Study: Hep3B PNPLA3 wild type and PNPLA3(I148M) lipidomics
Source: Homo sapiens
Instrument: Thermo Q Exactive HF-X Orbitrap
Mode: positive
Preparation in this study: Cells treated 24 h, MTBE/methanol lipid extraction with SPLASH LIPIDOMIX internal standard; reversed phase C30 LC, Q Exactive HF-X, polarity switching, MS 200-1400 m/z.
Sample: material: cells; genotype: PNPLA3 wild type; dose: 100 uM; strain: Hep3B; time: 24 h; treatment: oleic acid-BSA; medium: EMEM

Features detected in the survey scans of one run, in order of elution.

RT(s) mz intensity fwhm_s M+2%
781 1929.398 1.5e6 4 -
781 1931.375 1.3e6 4 -
782 1558.095 7.4e6 8 53
782 820.583 5.5e6 9 -
782 963.905 5.2e6 10 23
782 762.369 5.0e6 4 -
782 774.812 4.7e6 7 -
782 1578.146 3.3e6 10 -
782 775.832 2.5e6 9 -
782 763.358 2.4e6 8 -
782 1929.897 1.4e6 9 -
782 552.535 1.0e6 6 -
782 302.789 9.8e5 5 -
783 806.505 1.6e6 7 -
783 1547.599 1.2e6 4 -
783 1589.132 1.1e6 9 -
783 578.522 1.0e6 10 -
783 788.023 9.6e5 7 -
784 1562.115 5.6e6 12 -
784 1486.084 2.1e6 12 -
784 534.524 1.2e6 8 -
784 790.621 9.7e5 4 -
786 653.549 3.0e6 17 -
786 1565.125 1.5e6 11 -
786 540.534 1.3e6 4 -
786 828.573 1.3e6 12 -
786 1545.114 1.2e6 9 -
786 703.574 1.0e6 46 -
786 793.093 2.1e6 5 -
786 1584.115 1.3e6 9 -
786 1588.132 1.1e6 6 -
786 767.770 9.1e5 7 -
786 765.545 9.1e5 13 -
786 1551.129 8.3e5 11 -
786 786.466 7.9e5 17 -
786 850.632 7.2e5 10 -
786 760.208 6.8e5 7 -
786 668.532 6.4e5 7 -
787 339.289 2.7e6 8 -
787 1576.139 1.2e6 11 -
787 751.594 9.7e5 8 -
788 658.540 4.3e6 10 -
788 786.532 2.6e6 17 -
788 818.579 1.3e6 9 -
788 783.637 9.4e5 15 -
788 805.624 7.0e5 19 -
789 866.589 3.5e6 11 -
789 777.563 3.0e6 8 -
789 832.582 2.5e6 22 -
789 706.538 2.4e6 41 -
789 667.529 1.6e6 7 -
789 705.484 1.5e6 7 -
789 1449.088 1.2e6 7 -
789 858.598 9.4e5 10 -
789 1476.107 8.5e5 9 -
789 663.494 5.6e5 5 -
789 839.562 5.5e5 11 -
790 689.511 2.7e6 8 -
790 798.541 2.2e6 22 -
790 799.545 2.0e6 12 -
790 870.551 5.8e5 19 -
790 412.777 5.3e5 5 -
791 816.576 6.9e6 26 -
791 834.598 3.9e6 42 -
791 659.513 6.0e5 50 -
792 825.559 1.8e6 20 -
792 804.621 1.1e6 20 -
792 732.588 7.2e5 17 -
792 302.788 5.1e5 4 -
793 550.628 2.5e6 10 -
793 707.541 9.8e5 24 -
793 1534.099 8.6e5 7 -
793 634.540 5.6e5 4 -
793 1540.134 5.5e5 10 -
793 730.537 5.4e5 48 -
793 1533.152 5.3e5 7 -
794 828.506 5.3e5 9 -
794 313.273 1.3e6 9 -
794 752.559 8.0e5 9 -
794 551.503 6.4e5 7 -
794 735.629 5.4e5 12 -
795 747.564 3.6e6 10 -
795 753.550 1.6e6 7 -
795 282.279 1.6e6 8 -
795 566.550 1.5e6 7 -
795 786.710 1.2e6 7 -
795 814.556 9.9e5 32 -
795 1506.137 9.1e5 10 -
795 1335.851 8.8e5 6 -
795 1357.832 8.8e5 6 -
795 585.476 5.8e5 5 -
795 591.534 5.8e5 13 -
795 786.186 5.5e5 17 -
795 1553.135 5.2e5 9 -
795 1518.147 5.1e5 10 -
796 766.535 5.4e6 9 -
796 1488.097 1.8e6 6 54
796 644.494 1.1e6 395 -
796 944.557 7.5e5 14 -
796 850.559 6.3e5 23 -
